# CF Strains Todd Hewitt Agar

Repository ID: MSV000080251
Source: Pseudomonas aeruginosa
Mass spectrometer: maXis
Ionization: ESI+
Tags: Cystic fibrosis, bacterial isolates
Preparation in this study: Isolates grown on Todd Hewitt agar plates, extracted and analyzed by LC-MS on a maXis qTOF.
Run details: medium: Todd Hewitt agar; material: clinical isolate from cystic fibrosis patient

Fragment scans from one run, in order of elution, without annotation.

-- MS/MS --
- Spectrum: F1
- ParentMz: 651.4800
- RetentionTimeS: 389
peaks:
1) {65.0265, 7}
2) {147.0753, 6}
3) {151.0043, 7}
4) {206.9723, 8}
5) {228.9775, 6}
6) {237.1413, 6}
7) {239.1595, 6}
8) {244.1222, 6}
9) {245.0363, 9}
10) {245.1327, 5}
11) {253.1052, 8}
12) {262.1539, 6}
13) {297.0188, 6}
14) {310.2154, 7}
15) {312.0633, 6}
16) {323.1375, 8}
17) {329.0968, 5}
18) {337.1059, 6}
19) {337.2347, 100}
20) {338.2376, 30}
21) {339.2365, 21}
22) {342.2075, 5}
23) {343.9971, 5}
24) {360.9210, 6}
25) {425.0437, 7}
26) {441.9046, 6}
27) {453.8948, 7}
28) {456.1210, 6}
29) {457.1448, 6}
30) {465.0161, 6}
31) {479.0003, 5}
32) {479.1047, 7}
33) {507.9666, 6}
34) {531.9810, 6}
35) {588.2173, 6}
36) {597.0395, 6}

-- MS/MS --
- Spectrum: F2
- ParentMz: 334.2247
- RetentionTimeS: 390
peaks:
1) {95.0474, 54}
2) {105.0682, 41}
3) {107.0849, 41}
4) {109.1000, 44}
5) {116.0767, 43}
6) {124.0479, 47}
7) {131.0007, 41}
8) {135.1158, 45}
9) {136.1180, 48}
10) {149.0297, 55}
11) {153.1312, 50}
12) {154.1325, 48}
13) {162.1490, 41}
14) {163.1530, 42}
15) {171.0310, 37}
16) {172.9629, 41}
17) {177.1263, 55}
18) {179.0416, 48}
19) {197.0891, 43}
20) {199.1340, 79}
21) {215.1596, 51}
22) {217.1407, 45}
23) {221.8712, 45}
24) {224.0559, 42}
25) {225.1194, 37}
26) {237.1399, 100}
27) {251.2332, 42}
28) {253.1115, 55}
29) {256.0836, 37}
30) {271.1160, 83}
31) {271.1553, 48}
32) {279.2277, 70}
33) {280.2320, 56}
34) {289.1294, 85}
35) {297.9240, 55}
36) {299.9380, 37}

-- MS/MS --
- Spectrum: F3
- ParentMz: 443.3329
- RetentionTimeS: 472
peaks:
1) {83.0867, 12}
2) {131.0542, 9}
3) {133.1012, 10}
4) {149.0102, 9}
5) {149.9898, 10}
6) {166.0989, 12}
7) {172.9471, 12}
8) {176.0669, 7}
9) {181.1196, 23}
10) {187.1674, 9}
11) {193.0328, 8}
12) {209.1112, 8}
13) {209.1342, 9}
14) {266.0305, 6}
15) {272.9323, 9}
16) {281.8917, 7}
17) {283.2517, 11}
18) {308.0832, 9}
19) {313.1704, 7}
20) {340.3345, 9}
21) {345.1926, 9}
22) {348.3837, 7}
23) {369.3193, 7}
24) {380.1479, 10}
25) {381.2146, 7}
26) {415.3331, 7}
27) {443.3338, 100}

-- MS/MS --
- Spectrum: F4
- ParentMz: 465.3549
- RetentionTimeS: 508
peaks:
1) {97.0620, 11}
2) {101.1044, 6}
3) {126.1401, 11}
4) {138.9083, 12}
5) {195.0543, 10}
6) {211.0995, 12}
7) {227.1942, 9}
8) {234.0834, 10}
9) {246.0830, 9}
10) {255.0572, 7}
11) {289.1439, 6}
12) {303.2315, 13}
13) {311.2945, 9}
14) {312.2987, 11}
15) {313.0861, 6}
16) {321.9487, 12}
17) {328.3687, 12}
18) {348.1204, 7}
19) {350.1857, 13}
20) {353.2236, 8}
21) {354.2299, 11}
22) {367.1870, 10}
23) {368.3472, 21}
24) {369.3577, 11}
25) {373.2649, 7}
26) {377.2351, 9}
27) {413.4232, 5}
28) {432.2875, 9}
29) {440.2472, 5}
30) {460.7818, 6}
31) {462.4818, 8}
32) {463.1147, 10}
33) {463.2987, 12}
34) {463.3286, 10}
35) {463.4784, 9}
36) {465.3561, 100}

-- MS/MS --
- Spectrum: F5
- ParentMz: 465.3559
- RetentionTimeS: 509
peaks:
1) {103.0364, 5}
2) {136.0043, 7}
3) {148.1719, 6}
4) {149.1317, 6}
5) {171.0544, 5}
6) {196.9385, 4}
7) {197.0975, 5}
8) {227.0534, 5}
9) {232.2166, 6}
10) {244.8621, 3}
11) {247.0538, 5}
12) {255.1651, 6}
13) {256.8828, 4}
14) {269.9488, 5}
15) {298.9199, 3}
16) {301.0546, 3}
17) {311.0949, 5}
18) {311.2983, 4}
19) {339.6748, 7}
20) {352.1602, 3}
21) {353.2328, 10}
22) {354.2262, 5}
23) {355.0760, 6}
24) {359.2462, 4}
25) {367.6938, 4}
26) {368.3484, 5}
27) {369.3615, 9}
28) {377.3973, 4}
29) {383.1229, 4}
30) {387.2898, 5}
31) {389.2209, 4}
32) {394.1624, 3}
33) {407.0014, 4}
34) {420.1969, 5}
35) {427.2803, 4}
36) {465.3542, 100}

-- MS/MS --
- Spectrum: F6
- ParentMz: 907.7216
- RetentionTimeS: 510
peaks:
1) {87.0430, 9}
2) {132.9270, 7}
3) {175.0371, 6}
4) {184.8927, 6}
5) {227.9559, 6}
6) {261.1957, 10}
7) {312.0529, 9}
8) {319.9899, 6}
9) {352.2609, 7}
10) {366.3114, 5}
11) {422.0531, 5}
12) {426.9599, 5}
13) {436.1981, 5}
14) {457.0131, 5}
15) {459.7242, 9}
16) {465.3561, 100}
17) {466.3583, 27}
18) {486.9208, 7}
19) {499.8184, 5}
20) {519.2611, 9}
21) {520.2718, 6}
22) {541.9495, 5}
23) {560.9202, 5}
24) {577.2374, 7}
25) {580.8879, 5}
26) {611.8530, 6}
27) {617.3925, 5}
28) {619.1818, 5}
29) {656.0986, 7}
30) {674.7435, 6}
31) {686.4328, 7}
32) {767.4851, 8}
33) {775.8125, 6}
34) {777.1475, 5}
35) {783.1274, 6}
36) {832.2910, 7}

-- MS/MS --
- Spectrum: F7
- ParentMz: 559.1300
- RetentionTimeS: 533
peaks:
1) {135.0022, 10}
2) {144.0771, 15}
3) {148.9810, 10}
4) {175.0283, 12}
5) {212.2302, 10}
6) {223.0629, 13}
7) {224.0676, 8}
8) {225.0671, 9}
9) {229.1548, 8}
10) {235.1428, 9}
11) {254.1466, 13}
12) {285.0075, 12}
13) {293.9806, 13}
14) {304.2256, 14}
15) {321.2354, 8}
16) {322.0911, 8}
17) {342.0565, 8}
18) {344.7678, 9}
19) {356.0683, 9}
20) {357.0622, 16}
21) {358.0712, 15}
22) {360.2751, 9}
23) {382.2359, 9}
24) {385.0003, 10}
25) {391.2626, 8}
26) {415.2276, 9}
27) {440.9228, 12}
28) {468.2837, 8}
29) {495.7198, 10}
30) {503.3217, 10}
31) {504.0400, 11}
32) {513.1948, 10}
33) {523.7776, 10}
34) {533.1642, 9}
35) {544.1865, 11}
36) {559.1265, 100}

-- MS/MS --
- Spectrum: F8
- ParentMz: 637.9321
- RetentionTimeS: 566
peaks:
1) {87.0430, 73}
2) {99.0778, 42}
3) {101.0584, 35}
4) {107.9692, 47}
5) {130.0367, 45}
6) {162.9068, 38}
7) {175.1312, 48}
8) {184.8819, 30}
9) {200.1181, 92}
10) {203.1289, 100}
11) {206.9437, 35}
12) {216.9244, 38}
13) {236.0187, 34}
14) {241.8230, 40}
15) {242.2807, 29}
16) {244.1626, 51}
17) {261.1712, 55}
18) {262.1700, 39}
19) {287.1909, 50}
20) {306.2541, 38}
21) {313.7372, 36}
22) {341.1918, 35}
23) {369.8506, 36}
24) {372.2056, 29}
25) {385.7928, 42}
26) {387.7790, 30}
27) {391.0153, 31}
28) {395.0588, 39}
29) {411.8322, 42}
30) {446.7121, 39}
31) {507.3306, 27}
32) {533.3162, 27}
33) {573.3471, 31}
34) {636.4253, 29}

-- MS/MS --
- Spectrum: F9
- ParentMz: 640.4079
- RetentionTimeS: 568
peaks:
1) {80.9480, 10}
2) {87.0442, 17}
3) {113.0913, 9}
4) {133.0898, 9}
5) {145.0881, 10}
6) {190.9147, 8}
7) {200.1179, 13}
8) {203.1248, 11}
9) {215.1596, 9}
10) {229.1400, 12}
11) {261.1707, 12}
12) {262.1668, 9}
13) {262.8625, 11}
14) {263.1817, 7}
15) {269.1524, 10}
16) {283.1582, 8}
17) {283.2619, 10}
18) {295.1135, 7}
19) {315.2919, 9}
20) {338.2181, 8}
21) {359.2009, 9}
22) {397.2191, 9}
23) {416.1642, 10}
24) {417.2355, 9}
25) {438.9759, 9}
26) {473.2182, 8}
27) {521.3469, 8}
28) {530.7026, 8}
29) {534.3403, 8}
30) {536.4102, 11}
31) {562.9559, 7}
32) {591.3613, 10}
33) {593.6005, 16}
34) {617.9605, 8}
35) {638.6288, 11}
36) {640.4055, 100}

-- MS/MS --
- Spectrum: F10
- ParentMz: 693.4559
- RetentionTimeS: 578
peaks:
1) {138.1082, 9}
2) {151.1534, 10}
3) {163.1149, 11}
4) {163.1454, 11}
5) {209.0768, 10}
6) {211.0924, 10}
7) {212.0972, 12}
8) {227.1672, 11}
9) {239.2394, 11}
10) {268.2954, 8}
11) {287.8844, 10}
12) {301.0719, 9}
13) {311.3194, 8}
14) {312.2039, 9}
15) {324.1855, 11}
16) {329.2401, 11}
17) {343.7760, 10}
18) {363.7932, 12}
19) {411.3080, 9}
20) {433.2098, 9}
21) {435.1940, 9}
22) {438.2391, 11}
23) {452.3039, 9}
24) {483.3593, 9}
25) {483.4091, 15}
26) {505.3506, 21}
27) {549.4920, 11}
28) {550.4808, 12}
29) {551.4963, 9}
30) {552.5078, 24}
31) {635.2425, 8}
32) {653.5247, 8}
33) {688.2309, 9}
34) {691.4248, 11}
35) {691.4633, 12}
36) {693.4539, 100}

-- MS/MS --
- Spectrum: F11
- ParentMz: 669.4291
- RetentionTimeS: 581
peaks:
1) {87.0453, 20}
2) {88.0475, 6}
3) {133.1082, 7}
4) {137.0800, 6}
5) {137.1102, 5}
6) {157.1010, 6}
7) {200.1188, 14}
8) {203.1250, 21}
9) {206.1297, 6}
10) {229.1532, 6}
11) {233.1795, 5}
12) {251.0602, 6}
13) {255.1544, 6}
14) {258.1559, 9}
15) {261.1797, 5}
16) {265.1529, 6}
17) {266.1379, 5}
18) {319.2155, 8}
19) {320.2109, 6}
20) {359.2022, 10}
21) {398.2424, 5}
22) {415.2258, 8}
23) {417.2821, 6}
24) {419.2443, 6}
25) {483.3683, 7}
26) {496.2697, 6}
27) {538.3463, 5}
28) {627.0526, 7}
29) {632.4253, 5}
30) {644.9447, 5}
31) {647.3854, 10}
32) {661.7890, 6}
33) {663.5032, 6}
34) {666.9493, 6}
35) {667.4456, 11}
36) {669.4298, 100}

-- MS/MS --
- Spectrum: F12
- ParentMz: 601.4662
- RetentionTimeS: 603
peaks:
1) {89.1026, 8}
2) {90.9775, 8}
3) {117.0920, 10}
4) {141.1053, 12}
5) {145.0931, 8}
6) {179.0018, 11}
7) {184.8891, 14}
8) {185.8942, 10}
9) {191.1016, 9}
10) {236.1593, 9}
11) {237.0154, 11}
12) {272.8767, 12}
13) {290.0912, 11}
14) {297.2930, 12}
15) {299.2619, 15}
16) {302.9651, 8}
17) {342.7852, 11}
18) {347.7905, 10}
19) {362.7740, 8}
20) {390.0764, 11}
21) {395.8456, 8}
22) {397.2192, 12}
23) {427.3091, 12}
24) {430.3184, 8}
25) {431.1146, 12}
26) {437.2035, 10}
27) {455.2852, 9}
28) {458.8466, 11}
29) {465.2134, 12}
30) {522.6324, 9}
31) {536.3782, 8}
32) {541.2371, 9}
33) {558.2963, 9}
34) {574.4378, 8}
35) {599.3978, 9}
36) {601.4650, 100}

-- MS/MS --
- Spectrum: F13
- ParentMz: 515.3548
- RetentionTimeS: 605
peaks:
1) {176.0617, 9}
2) {177.0760, 5}
3) {186.8821, 7}
4) {186.9935, 7}
5) {192.0206, 6}
6) {193.0881, 6}
7) {201.1707, 6}
8) {209.0797, 7}
9) {211.0851, 7}
10) {233.1597, 4}
11) {241.7983, 6}
12) {245.0767, 7}
13) {284.8198, 5}
14) {289.1337, 6}
15) {309.1135, 7}
16) {332.7239, 7}
17) {335.7986, 6}
18) {345.1669, 5}
19) {358.1241, 7}
20) {384.9890, 7}
21) {387.2428, 6}
22) {398.9246, 5}
23) {399.8344, 5}
24) {401.2268, 4}
25) {430.2234, 8}
26) {451.2686, 6}
27) {469.3102, 7}
28) {471.2786, 7}
29) {475.0060, 5}
30) {475.0753, 5}
31) {475.3093, 6}
32) {499.4007, 7}
33) {507.6127, 6}
34) {513.4142, 100}
35) {513.5099, 6}
36) {515.3582, 51}

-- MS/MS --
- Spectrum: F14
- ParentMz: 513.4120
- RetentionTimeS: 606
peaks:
1) {85.1010, 6}
2) {118.0879, 4}
3) {149.0588, 5}
4) {155.0644, 4}
5) {181.9447, 5}
6) {190.9038, 6}
7) {214.1577, 5}
8) {241.2021, 5}
9) {242.8504, 4}
10) {256.2614, 9}
11) {271.1684, 4}
12) {281.8985, 5}
13) {283.2586, 4}
14) {289.0053, 6}
15) {318.7784, 4}
16) {329.6849, 5}
17) {335.8023, 4}
18) {344.1335, 6}
19) {368.9146, 4}
20) {386.1717, 5}
21) {402.2270, 5}
22) {404.4947, 4}
23) {424.3719, 4}
24) {455.3402, 6}
25) {457.2851, 4}
26) {469.3602, 5}
27) {469.9935, 4}
28) {471.2830, 4}
29) {497.4523, 4}
30) {500.2896, 7}
31) {510.3393, 6}
32) {511.0673, 6}
33) {511.3010, 4}
34) {511.3639, 8}
35) {511.4673, 4}
36) {513.4119, 100}

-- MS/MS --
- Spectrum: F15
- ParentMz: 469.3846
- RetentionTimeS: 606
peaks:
1) {88.0381, 7}
2) {162.9068, 7}
3) {175.0318, 9}
4) {176.0669, 7}
5) {184.1366, 6}
6) {184.8899, 9}
7) {185.8915, 9}
8) {189.1390, 5}
9) {198.9634, 8}
10) {209.1199, 7}
11) {220.1689, 5}
12) {228.0039, 8}
13) {236.0554, 7}
14) {240.9891, 6}
15) {267.0497, 7}
16) {271.2437, 4}
17) {284.8165, 7}
18) {296.9058, 5}
19) {298.0269, 4}
20) {303.2246, 4}
21) {304.8329, 4}
22) {311.0809, 6}
23) {315.9100, 7}
24) {331.2063, 8}
25) {339.1804, 6}
26) {360.9399, 8}
27) {363.2436, 7}
28) {423.2955, 8}
29) {427.2803, 6}
30) {429.3415, 5}
31) {430.3183, 7}
32) {444.9480, 7}
33) {467.3124, 6}
34) {467.3768, 5}
35) {467.4395, 6}
36) {469.3855, 100}

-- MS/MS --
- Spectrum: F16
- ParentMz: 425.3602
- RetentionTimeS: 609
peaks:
1) {157.1060, 8}
2) {162.0555, 5}
3) {165.9761, 9}
4) {227.0685, 5}
5) {230.9794, 5}
6) {235.1249, 3}
7) {244.8497, 5}
8) {256.0616, 4}
9) {277.0268, 5}
10) {301.1375, 7}
11) {323.9602, 5}
12) {324.3288, 8}
13) {324.3539, 4}
14) {337.1553, 6}
15) {371.1749, 5}
16) {423.2057, 6}
17) {423.2589, 8}
18) {425.3584, 100}

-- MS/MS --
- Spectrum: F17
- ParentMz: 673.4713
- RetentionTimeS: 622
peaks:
1) {87.0467, 43}
2) {99.0798, 42}
3) {115.0766, 49}
4) {118.0966, 54}
5) {157.0785, 43}
6) {157.1216, 55}
7) {174.8031, 35}
8) {177.1131, 57}
9) {181.8750, 37}
10) {200.9650, 50}
11) {206.1454, 100}
12) {215.1655, 50}
13) {233.1833, 53}
14) {261.1700, 41}
15) {273.1986, 50}
16) {279.1849, 35}
17) {282.8138, 46}
18) {313.2058, 39}
19) {328.7724, 43}
20) {331.2607, 41}
21) {338.9682, 35}
22) {356.8989, 39}
23) {381.3313, 46}
24) {424.7447, 45}
25) {469.3215, 39}
26) {482.3608, 43}
27) {503.9603, 65}
28) {509.3970, 44}
29) {523.0961, 44}
30) {539.3264, 41}
31) {610.4549, 60}
32) {616.4495, 39}
33) {625.3956, 36}
34) {630.4018, 35}
35) {633.1299, 43}
36) {670.4424, 51}

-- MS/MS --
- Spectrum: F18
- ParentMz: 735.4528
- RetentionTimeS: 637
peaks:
1) {117.0899, 17}
2) {120.9654, 17}
3) {122.0984, 17}
4) {133.0852, 18}
5) {175.1292, 18}
6) {184.8921, 13}
7) {197.0780, 14}
8) {204.7789, 15}
9) {218.9230, 18}
10) {226.0451, 21}
11) {226.9426, 26}
12) {242.2808, 13}
13) {284.8232, 12}
14) {296.9915, 13}
15) {310.9161, 18}
16) {315.2002, 14}
17) {326.7808, 15}
18) {343.1313, 13}
19) {346.8902, 13}
20) {356.1482, 14}
21) {389.2720, 15}
22) {409.3027, 13}
23) {409.7614, 13}
24) {417.2437, 13}
25) {438.8802, 14}
26) {444.7426, 17}
27) {465.2477, 13}
28) {506.3237, 14}
29) {514.0739, 17}
30) {567.3416, 19}
31) {605.1545, 13}
32) {689.4414, 25}
33) {731.2991, 22}
34) {731.5356, 16}
35) {733.5554, 23}
36) {735.4520, 100}

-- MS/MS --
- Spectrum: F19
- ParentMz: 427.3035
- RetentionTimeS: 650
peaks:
1) {90.9796, 13}
2) {107.9694, 12}
3) {118.9885, 20}
4) {127.1066, 13}
5) {128.9488, 13}
6) {153.1226, 16}
7) {155.0671, 14}
8) {162.0531, 19}
9) {162.9045, 14}
10) {175.0347, 12}
11) {176.0707, 11}
12) {184.8899, 20}
13) {190.9041, 11}
14) {204.9812, 11}
15) {218.9262, 12}
16) {222.9774, 19}
17) {226.9554, 11}
18) {244.8438, 16}
19) {249.1740, 14}
20) {254.0997, 12}
21) {256.9087, 11}
22) {269.8676, 14}
23) {289.0869, 12}
24) {289.1680, 11}
25) {299.2332, 11}
26) {303.1178, 14}
27) {324.3364, 14}
28) {344.2115, 13}
29) {356.6628, 12}
30) {361.9458, 11}
31) {371.1646, 13}
32) {385.0247, 12}
33) {409.3958, 12}
34) {425.2895, 12}
35) {425.4297, 16}
36) {427.2992, 100}

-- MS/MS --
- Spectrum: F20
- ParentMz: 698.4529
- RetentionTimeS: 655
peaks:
1) {87.0461, 100}
2) {101.0943, 59}
3) {117.0984, 64}
4) {166.0962, 55}
5) {183.8210, 42}
6) {186.1218, 42}
7) {195.9770, 62}
8) {200.1187, 57}
9) {200.9507, 46}
10) {206.1464, 56}
11) {229.1368, 48}
12) {233.1777, 47}
13) {247.8322, 48}
14) {258.1714, 54}
15) {261.1730, 59}
16) {283.2617, 45}
17) {294.2534, 44}
18) {298.0164, 50}
19) {311.3050, 44}
20) {326.8716, 49}
21) {359.2044, 42}
22) {369.0174, 44}
23) {408.8721, 48}
24) {427.7691, 48}
25) {447.0173, 43}
26) {447.7994, 44}
27) {490.9776, 46}
28) {527.3917, 42}
29) {561.7251, 43}
30) {563.0734, 53}
31) {565.5810, 48}
32) {633.4344, 51}
33) {679.4510, 51}
34) {696.4056, 44}
35) {696.7309, 43}
36) {698.4523, 79}

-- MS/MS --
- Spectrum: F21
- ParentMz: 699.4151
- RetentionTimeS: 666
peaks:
1) {80.9427, 8}
2) {107.9631, 8}
3) {119.0816, 10}
4) {162.9119, 9}
5) {175.1292, 8}
6) {176.0649, 12}
7) {187.0779, 9}
8) {218.9113, 9}
9) {226.9489, 8}
10) {257.0391, 14}
11) {257.9163, 10}
12) {258.8493, 8}
13) {270.9722, 8}
14) {273.1790, 9}
15) {276.9573, 10}
16) {291.2218, 7}
17) {293.0002, 8}
18) {298.9716, 9}
19) {302.0075, 9}
20) {325.0094, 8}
21) {345.2188, 10}
22) {362.9254, 8}
23) {366.9663, 9}
24) {392.7903, 9}
25) {447.3037, 8}
26) {481.3049, 9}
27) {487.8339, 9}
28) {513.2495, 8}
29) {522.2554, 8}
30) {525.3492, 8}
31) {582.2928, 9}
32) {622.3966, 8}
33) {640.3635, 8}
34) {675.4410, 8}
35) {697.1569, 8}
36) {699.4137, 100}

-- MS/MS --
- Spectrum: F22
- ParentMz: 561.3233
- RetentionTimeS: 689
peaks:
1) {90.9750, 15}
2) {118.0924, 10}
3) {129.0888, 10}
4) {129.1656, 14}
5) {132.9845, 16}
6) {175.9511, 11}
7) {176.0659, 21}
8) {184.8849, 19}
9) {184.9768, 11}
10) {191.0002, 10}
11) {200.9539, 9}
12) {216.9218, 12}
13) {268.8235, 10}
14) {268.9995, 10}
15) {269.9902, 11}
16) {273.8927, 11}
17) {282.2746, 17}
18) {282.9145, 13}
19) {283.2657, 11}
20) {303.1454, 11}
21) {310.3209, 10}
22) {323.9461, 15}
23) {348.9002, 12}
24) {349.3051, 12}
25) {469.3263, 10}
26) {470.3389, 13}
27) {473.0244, 11}
28) {493.0556, 12}
29) {497.2712, 13}
30) {498.5439, 13}
31) {515.3407, 17}
32) {550.0512, 10}
33) {559.2973, 11}
34) {559.3829, 74}
35) {559.5198, 100}
36) {561.3286, 83}

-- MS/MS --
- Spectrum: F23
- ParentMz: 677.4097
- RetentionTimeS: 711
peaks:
1) {82.8966, 11}
2) {98.9711, 11}
3) {162.0455, 10}
4) {173.0415, 13}
5) {200.9144, 9}
6) {200.9538, 14}
7) {201.2442, 10}
8) {204.9412, 8}
9) {237.2360, 8}
10) {270.9889, 10}
11) {275.9196, 12}
12) {279.0854, 15}
13) {296.3308, 11}
14) {301.0376, 10}
15) {336.9912, 8}
16) {346.0282, 9}
17) {352.9144, 8}
18) {355.8933, 8}
19) {371.1538, 14}
20) {373.2652, 8}
21) {428.9094, 14}
22) {448.1115, 9}
23) {467.3041, 9}
24) {478.7441, 8}
25) {497.2089, 10}
26) {504.0453, 8}
27) {509.4287, 11}
28) {527.3561, 12}
29) {540.9507, 9}
30) {559.3351, 10}
31) {565.1376, 11}
32) {632.5052, 10}
33) {663.4520, 9}
34) {675.4619, 14}
35) {675.5012, 10}
36) {677.4048, 100}

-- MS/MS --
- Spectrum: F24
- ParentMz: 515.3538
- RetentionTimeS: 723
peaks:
1) {90.9794, 17}
2) {108.9609, 14}
3) {109.9697, 13}
4) {150.1311, 16}
5) {162.0479, 12}
6) {175.0333, 13}
7) {175.9562, 11}
8) {176.0634, 40}
9) {184.8820, 10}
10) {184.9820, 14}
11) {196.0023, 14}
12) {200.8579, 13}
13) {226.9533, 10}
14) {242.8505, 13}
15) {243.9451, 12}
16) {256.2651, 16}
17) {274.1524, 11}
18) {274.2709, 10}
19) {310.1245, 16}
20) {312.0388, 15}
21) {313.0546, 10}
22) {315.0556, 16}
23) {335.8571, 10}
24) {338.9719, 19}
25) {341.1163, 13}
26) {372.2057, 11}
27) {383.7497, 19}
28) {398.9208, 10}
29) {403.2524, 13}
30) {408.7841, 11}
31) {469.3191, 16}
32) {470.3179, 25}
33) {471.2961, 12}
34) {495.1762, 9}
35) {513.4476, 9}
36) {515.3559, 100}

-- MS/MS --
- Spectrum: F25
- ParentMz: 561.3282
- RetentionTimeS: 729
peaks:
1) {90.9739, 14}
2) {132.9891, 22}
3) {158.9606, 11}
4) {160.0324, 14}
5) {176.0593, 19}
6) {184.8903, 15}
7) {218.9232, 10}
8) {251.0919, 10}
9) {287.9995, 15}
10) {302.0700, 18}
11) {308.3036, 12}
12) {309.2817, 12}
13) {310.3256, 13}
14) {311.0147, 12}
15) {342.1996, 11}
16) {345.1970, 10}
17) {360.2195, 10}
18) {364.0554, 10}
19) {371.1599, 14}
20) {391.1928, 10}
21) {395.3163, 12}
22) {396.8989, 12}
23) {457.2773, 15}
24) {458.9792, 15}
25) {469.3393, 10}
26) {513.3716, 10}
27) {515.3150, 20}
28) {516.3261, 10}
29) {517.3746, 10}
30) {542.3854, 10}
31) {558.4426, 17}
32) {559.2603, 12}
33) {559.3801, 62}
34) {559.5126, 92}
35) {559.5984, 15}
36) {561.3246, 100}

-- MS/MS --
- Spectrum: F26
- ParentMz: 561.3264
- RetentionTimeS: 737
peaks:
1) {87.9746, 16}
2) {90.9731, 16}
3) {96.9209, 9}
4) {118.0014, 12}
5) {135.0115, 14}
6) {136.0019, 12}
7) {138.8918, 14}
8) {140.0656, 11}
9) {162.0492, 12}
10) {175.0369, 14}
11) {176.0616, 12}
12) {196.8490, 13}
13) {216.9272, 9}
14) {238.9502, 12}
15) {273.0767, 10}
16) {281.3044, 11}
17) {284.2528, 10}
18) {295.6839, 12}
19) {298.3390, 9}
20) {323.9418, 11}
21) {328.1451, 13}
22) {335.0556, 11}
23) {357.1445, 22}
24) {357.2353, 9}
25) {413.2612, 10}
26) {416.3058, 11}
27) {457.3229, 13}
28) {474.4424, 11}
29) {515.3250, 17}
30) {516.3144, 10}
31) {527.7889, 11}
32) {543.2038, 11}
33) {553.9171, 11}
34) {559.3833, 52}
35) {559.5205, 100}
36) {561.3288, 65}

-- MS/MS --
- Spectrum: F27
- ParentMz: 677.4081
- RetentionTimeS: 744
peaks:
1) {105.0703, 11}
2) {120.9895, 11}
3) {135.0013, 13}
4) {158.9577, 11}
5) {199.9939, 11}
6) {200.8805, 17}
7) {200.9494, 11}
8) {218.9171, 11}
9) {221.1139, 13}
10) {247.2195, 16}
11) {272.0499, 12}
12) {279.1086, 13}
13) {320.9723, 11}
14) {336.9254, 16}
15) {338.9463, 19}
16) {386.8871, 13}
17) {392.8849, 13}
18) {408.0008, 11}
19) {411.0623, 11}
20) {438.8054, 11}
21) {470.5369, 12}
22) {493.1920, 11}
23) {499.9297, 12}
24) {503.0192, 12}
25) {518.9715, 13}
26) {541.9035, 15}
27) {542.0609, 18}
28) {551.3290, 11}
29) {551.3757, 11}
30) {567.3371, 11}
31) {631.4034, 13}
32) {635.3028, 11}
33) {663.4503, 11}
34) {673.9849, 13}
35) {675.4410, 11}
36) {677.4074, 100}

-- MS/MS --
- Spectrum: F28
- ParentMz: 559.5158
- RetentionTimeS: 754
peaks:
1) {90.9756, 19}
2) {132.9682, 7}
3) {132.9843, 7}
4) {146.9162, 7}
5) {175.9482, 7}
6) {188.9750, 7}
7) {192.0288, 10}
8) {199.1709, 7}
9) {200.9621, 9}
10) {205.1374, 9}
11) {216.9205, 15}
12) {226.9495, 13}
13) {232.8896, 10}
14) {251.2175, 7}
15) {257.9767, 8}
16) {267.1146, 8}
17) {268.9567, 8}
18) {285.0110, 8}
19) {286.9055, 8}
20) {312.0317, 10}
21) {336.9252, 8}
22) {341.0574, 9}
23) {352.8876, 13}
24) {354.8947, 7}
25) {358.1467, 9}
26) {373.1880, 9}
27) {411.2716, 8}
28) {425.0478, 8}
29) {431.8660, 7}
30) {470.7824, 8}
31) {477.0184, 7}
32) {523.9919, 9}
33) {556.2687, 8}
34) {557.3920, 8}
35) {557.4301, 10}
36) {559.5152, 100}

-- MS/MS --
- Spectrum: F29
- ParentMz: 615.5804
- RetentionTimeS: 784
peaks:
1) {90.9738, 7}
2) {134.0226, 7}
3) {157.0760, 8}
4) {158.9602, 6}
5) {166.1862, 9}
6) {175.0345, 10}
7) {176.0658, 10}
8) {177.0549, 13}
9) {177.1131, 6}
10) {190.0479, 10}
11) {207.0325, 9}
12) {208.8959, 7}
13) {213.0131, 7}
14) {216.9232, 13}
15) {217.9300, 8}
16) {226.0691, 7}
17) {226.9528, 7}
18) {269.9652, 10}
19) {279.9994, 7}
20) {287.0823, 7}
21) {320.8761, 7}
22) {354.9086, 7}
23) {365.0913, 8}
24) {368.9912, 9}
25) {377.2122, 6}
26) {414.0421, 7}
27) {443.9926, 7}
28) {573.1476, 8}
29) {573.3635, 12}
30) {578.3802, 7}
31) {605.5754, 8}
32) {610.2661, 8}
33) {613.3322, 7}
34) {613.3661, 7}
35) {613.5214, 9}
36) {615.5818, 100}

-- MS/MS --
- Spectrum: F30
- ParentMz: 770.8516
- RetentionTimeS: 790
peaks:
1) {90.9861, 8}
2) {109.0730, 8}
3) {110.0748, 8}
4) {111.0668, 10}
5) {147.8357, 10}
6) {157.1881, 7}
7) {158.9617, 14}
8) {173.8503, 8}
9) {174.0496, 8}
10) {175.1818, 8}
11) {176.0591, 7}
12) {194.9944, 7}
13) {226.9499, 100}
14) {227.9510, 10}
15) {242.9217, 7}
16) {289.1811, 7}
17) {294.9440, 7}
18) {328.9130, 8}
19) {362.0323, 8}
20) {362.9262, 41}
21) {363.9298, 11}
22) {394.9601, 8}
23) {396.9538, 7}
24) {430.9102, 19}
25) {482.1381, 9}
26) {498.8983, 10}
27) {528.8085, 7}
28) {533.0546, 9}
29) {540.8580, 7}
30) {564.8915, 8}
31) {566.8884, 10}
32) {571.0362, 8}
33) {579.5280, 12}
34) {620.8154, 8}
35) {623.8752, 8}
36) {731.4980, 7}

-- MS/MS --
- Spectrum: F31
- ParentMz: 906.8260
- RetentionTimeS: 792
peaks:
1) {90.9748, 12}
2) {141.9614, 10}
3) {158.9602, 9}
4) {222.0253, 9}
5) {226.9523, 100}
6) {227.9590, 11}
7) {242.2846, 17}
8) {242.9187, 11}
9) {243.2101, 11}
10) {243.2925, 10}
11) {270.0045, 10}
12) {270.9984, 11}
13) {294.9375, 19}
14) {296.9025, 10}
15) {336.9218, 16}
16) {358.0868, 10}
17) {362.9277, 84}
18) {363.9261, 10}
19) {378.9207, 13}
20) {413.8278, 10}
21) {430.8630, 11}
22) {430.9136, 56}
23) {430.9951, 11}
24) {431.9114, 19}
25) {498.9085, 34}
26) {566.9021, 44}
27) {566.9774, 12}
28) {608.5534, 12}
29) {634.8759, 13}
30) {635.8823, 10}
31) {638.7297, 11}
32) {663.4523, 15}
33) {672.8191, 12}
34) {694.7341, 13}
35) {786.7313, 11}
36) {874.0898, 10}
